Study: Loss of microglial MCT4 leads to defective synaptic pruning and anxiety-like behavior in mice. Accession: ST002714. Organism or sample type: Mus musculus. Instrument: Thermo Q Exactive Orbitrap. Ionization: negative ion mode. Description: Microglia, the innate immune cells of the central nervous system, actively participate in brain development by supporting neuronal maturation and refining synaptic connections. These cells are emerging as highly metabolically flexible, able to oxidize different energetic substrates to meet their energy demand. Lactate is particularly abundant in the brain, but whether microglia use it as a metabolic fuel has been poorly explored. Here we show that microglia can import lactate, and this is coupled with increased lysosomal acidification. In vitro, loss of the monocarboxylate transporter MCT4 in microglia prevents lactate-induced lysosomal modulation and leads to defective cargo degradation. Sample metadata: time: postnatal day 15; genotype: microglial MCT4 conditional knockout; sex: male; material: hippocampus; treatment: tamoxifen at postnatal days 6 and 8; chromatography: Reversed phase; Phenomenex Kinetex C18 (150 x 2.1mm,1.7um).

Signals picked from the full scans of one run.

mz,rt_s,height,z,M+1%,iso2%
654.886,48,1.6e4,-,-,-
127.995,48,1.6e4,-,-,-
542.927,48,1.5e4,-,-,-
678.844,48,1.5e4,-,-,-
706.875,48,1.5e4,-,-,-
556.944,48,1.4e4,-,-,-
638.888,48,1.4e4,-,-,-
448.907,48,1.2e4,-,-,-
584.823,48,1.1e4,-,-,-
680.802,48,1.0e4,-,-,-
476.938,48,9.2e3,-,-,-
518.909,48,9.1e4,-,-,-
504.893,48,7.0e4,-,-,-
532.924,48,6.4e4,-,-,-
476.898,48,5.2e4,-,-,-
600.912,48,5.0e4,-,-,-
408.913,48,4.8e4,-,-,-
490.915,48,4.3e4,-,-,-
137.995,48,3.6e4,-,-,-
542.870,48,3.6e4,-,-,-
572.881,48,3.5e4,-,-,-
602.870,48,3.4e4,-,-,-
616.886,48,3.3e4,-,-,-
640.846,48,3.2e4,-,-,-
438.904,48,3.1e4,-,-,-
520.906,48,2.6e4,-,-,-
588.855,48,2.6e4,-,-,-
698.888,48,2.6e4,-,-,-
520.868,48,2.4e4,-,-,-
452.920,48,2.4e4,-,-,-
212.956,48,2.3e4,-,-,-
380.919,48,2.2e4,-,-,-
630.902,48,2.1e4,-,-,-
424.888,48,2.1e4,-,-,-
724.807,48,2.0e4,-,-,-
574.879,48,1.8e4,-,-,-
544.887,48,1.7e4,-,-,-
670.858,48,1.7e4,-,-,-
656.820,48,1.6e4,-,-,-
462.922,48,1.4e4,-,-,-
